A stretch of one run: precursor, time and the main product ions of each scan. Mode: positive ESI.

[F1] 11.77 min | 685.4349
685.436; 100 | 683.434; 2

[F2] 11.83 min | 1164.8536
1164.853; 48 | 1163.345; 7 | 1139.718; 4 | 319.223; 4 | 309.280; 12 | 308.269; 19 | 307.263; 100 | 263.236; 17 | 245.226; 13 | 195.124; 6 | 133.084; 9

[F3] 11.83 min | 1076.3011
1076.298; 68 | 1074.775; 8 | 1074.424; 12 | 1074.079; 12 | 1073.765; 10 | 963.622; 10 | 309.276; 8 | 308.268; 26 | 307.263; 100 | 263.239; 21 | 245.230; 7 | 179.145; 7 | 177.111; 8 | 133.085; 10

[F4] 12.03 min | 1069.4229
1069.417; 25 | 1067.066; 5 | 963.616; 6 | 309.272; 4 | 308.267; 25 | 307.263; 100 | 263.237; 16 | 245.225; 14 | 177.114; 5 | 133.086; 4

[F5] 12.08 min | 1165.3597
1165.359; 56 | 1163.349; 7 | 1162.831; 8 | 1161.805; 5 | 1142.800; 5 | 309.273; 12 | 308.267; 28 | 307.264; 100 | 264.239; 6 | 263.236; 16 | 245.227; 9 | 195.122; 6 | 177.112; 5 | 133.087; 6

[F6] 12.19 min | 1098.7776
1098.786; 36 | 1096.810; 5 | 1075.218; 4 | 309.275; 8 | 308.265; 19 | 307.263; 100 | 263.236; 17 | 245.226; 9 | 177.113; 5 | 133.085; 8

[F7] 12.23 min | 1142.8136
1095.703; 5 | 309.280; 16 | 308.265; 30 | 307.263; 100 | 263.238; 21 | 245.225; 10 | 207.177; 5 | 133.087; 13

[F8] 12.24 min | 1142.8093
310.279; 4 | 309.277; 19 | 308.266; 24 | 307.263; 100 | 264.242; 6 | 263.237; 21 | 245.226; 13 | 179.180; 4 | 177.115; 4 | 133.086; 7

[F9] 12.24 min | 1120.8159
1120.831; 66 | 1118.782; 9 | 1118.128; 5 | 1117.765; 6 | 1007.650; 6 | 745.428; 5 | 309.275; 7 | 308.268; 25 | 307.263; 100 | 283.266; 5 | 263.237; 29 | 245.226; 12 | 239.148; 7 | 133.086; 7

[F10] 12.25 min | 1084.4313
1084.435; 38 | 1082.797; 4 | 479.332; 4 | 309.274; 5 | 308.268; 29 | 307.263; 100 | 263.235; 10 | 245.225; 9 | 89.058; 4

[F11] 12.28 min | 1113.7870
1113.784; 41 | 309.273; 5 | 308.266; 26 | 307.263; 100 | 283.177; 6 | 264.238; 6 | 263.235; 13 | 245.229; 13 | 195.123; 6 | 177.114; 6 | 163.147; 6 | 137.132; 5 | 133.085; 10 | 95.086; 4

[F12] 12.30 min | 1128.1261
1128.128; 29 | 308.265; 17 | 307.264; 100 | 283.263; 5 | 283.178; 4 | 264.243; 6 | 263.237; 21 | 246.226; 4 | 245.226; 10 | 239.150; 5 | 133.085; 7

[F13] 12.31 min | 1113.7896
1113.792; 44 | 309.284; 6 | 308.269; 15 | 307.264; 100 | 263.236; 14 | 245.227; 13 | 195.122; 5 | 133.086; 9

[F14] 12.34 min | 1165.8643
1165.859; 46 | 1164.356; 15 | 1163.852; 12 | 1163.348; 7 | 1162.811; 9 | 1162.457; 6 | 1142.805; 6 | 309.275; 8 | 308.265; 28 | 307.263; 100 | 263.237; 27 | 245.225; 6 | 239.152; 6 | 133.087; 8

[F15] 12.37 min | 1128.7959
1128.795; 24 | 1126.804; 4 | 1070.099; 4 | 308.267; 15 | 307.263; 100 | 283.265; 6 | 264.240; 5 | 263.236; 16 | 245.226; 12 | 186.137; 4 | 177.112; 5 | 133.086; 5

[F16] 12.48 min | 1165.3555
1165.358; 71 | 1163.842; 14 | 1163.783; 7 | 1163.476; 6 | 1163.150; 7 | 1162.832; 8 | 1139.747; 6 | 308.268; 25 | 307.262; 100 | 281.244; 9 | 264.237; 7 | 263.236; 23 | 239.149; 8 | 133.088; 12

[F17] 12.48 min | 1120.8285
1120.824; 55 | 1119.320; 7 | 1118.785; 5 | 1118.446; 6 | 1118.110; 6 | 309.270; 8 | 308.265; 21 | 307.263; 100 | 283.176; 6 | 281.245; 5 | 263.236; 14 | 245.229; 10 | 239.147; 6 | 133.087; 8

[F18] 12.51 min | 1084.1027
1084.099; 43 | 309.274; 9 | 308.267; 17 | 307.263; 100 | 283.171; 5 | 263.237; 15 | 245.228; 11 | 133.085; 14 | 97.103; 5

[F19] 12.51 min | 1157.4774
1157.477; 42 | 309.272; 7 | 308.267; 16 | 307.264; 100 | 263.237; 16 | 245.225; 8 | 239.149; 7 | 133.084; 4 | 95.085; 4

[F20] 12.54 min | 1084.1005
1084.102; 46 | 1082.297; 4 | 309.273; 7 | 308.265; 34 | 307.263; 100 | 264.241; 5 | 263.238; 16 | 245.227; 14 | 133.086; 11 | 89.062; 5

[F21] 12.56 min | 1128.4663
1128.458; 36 | 309.276; 5 | 308.264; 18 | 307.263; 100 | 283.260; 5 | 263.238; 12 | 245.227; 11 | 239.152; 5 | 207.174; 4 | 177.111; 5 | 133.086; 6

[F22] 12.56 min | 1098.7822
1098.785; 54 | 1097.110; 6 | 1096.809; 5 | 309.279; 12 | 308.265; 16 | 307.263; 100 | 281.248; 4 | 263.239; 14 | 245.226; 8 | 195.121; 6 | 177.114; 6 | 135.119; 5 | 109.100; 5

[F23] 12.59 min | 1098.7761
1098.783; 62 | 1097.117; 5 | 673.449; 4 | 308.265; 21 | 307.264; 100 | 283.175; 5 | 263.235; 24 | 245.228; 10 | 239.146; 10 | 133.085; 8 | 109.102; 4

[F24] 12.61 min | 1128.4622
1128.458; 35 | 309.273; 7 | 308.267; 16 | 307.264; 100 | 283.262; 6 | 264.242; 5 | 263.237; 23 | 245.224; 12 | 195.124; 4 | 177.115; 4 | 133.086; 8 | 89.060; 4

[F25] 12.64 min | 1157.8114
1157.807; 41 | 1155.817; 4 | 309.273; 7 | 308.268; 28 | 307.264; 100 | 263.237; 20 | 245.227; 15 | 195.121; 8 | 177.116; 7 | 149.133; 4 | 133.084; 5

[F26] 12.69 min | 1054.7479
1053.064; 12 | 1052.725; 6 | 309.278; 13 | 308.271; 21 | 307.263; 100 | 307.216; 5 | 263.239; 16 | 245.225; 13 | 239.150; 9 | 195.125; 9 | 133.086; 11 | 89.059; 8

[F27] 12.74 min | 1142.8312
1142.842; 50 | 1098.752; 4 | 1096.706; 6 | 1095.688; 6 | 309.280; 11 | 308.266; 29 | 307.265; 100 | 281.248; 7 | 263.237; 23 | 245.226; 6 | 239.150; 7 | 195.126; 5 | 133.086; 9

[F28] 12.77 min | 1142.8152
1140.840; 7 | 1098.724; 5 | 1095.693; 4 | 309.275; 13 | 308.266; 15 | 307.263; 100 | 264.240; 5 | 263.237; 25 | 245.228; 13 | 239.153; 4 | 195.122; 5 | 179.144; 4 | 161.131; 5 | 133.085; 6

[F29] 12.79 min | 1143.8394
1143.848; 66 | 1142.338; 17 | 1141.849; 12 | 1141.454; 7 | 613.336; 5 | 309.277; 20 | 308.267; 27 | 307.263; 100 | 264.243; 5 | 263.235; 21 | 246.230; 5 | 245.224; 13 | 179.142; 5 | 133.087; 11

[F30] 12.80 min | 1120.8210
1120.833; 59 | 1118.797; 9 | 1118.444; 9 | 1117.786; 5 | 745.427; 9 | 309.272; 4 | 308.267; 17 | 307.265; 100 | 264.240; 5 | 263.238; 18 | 245.228; 16 | 177.112; 5 | 133.084; 11 | 111.117; 5

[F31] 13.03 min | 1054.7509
1052.723; 5 | 1050.749; 5 | 308.266; 17 | 307.264; 100 | 263.237; 16 | 245.227; 6 | 177.110; 5 | 133.086; 10 | 89.059; 5

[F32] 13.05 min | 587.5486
587.548; 100 | 585.387; 3

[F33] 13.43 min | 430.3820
430.381; 28 | 205.122; 12 | 166.092; 14 | 165.090; 100 | 164.084; 31 | 133.970; 5

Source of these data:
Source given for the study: food metagenome
Mass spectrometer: maXis
Method: dilution 5x
Material: corn starch
Project: GFOP - subsets - Qemistree
Keywords: food, global foodomics
MassIVE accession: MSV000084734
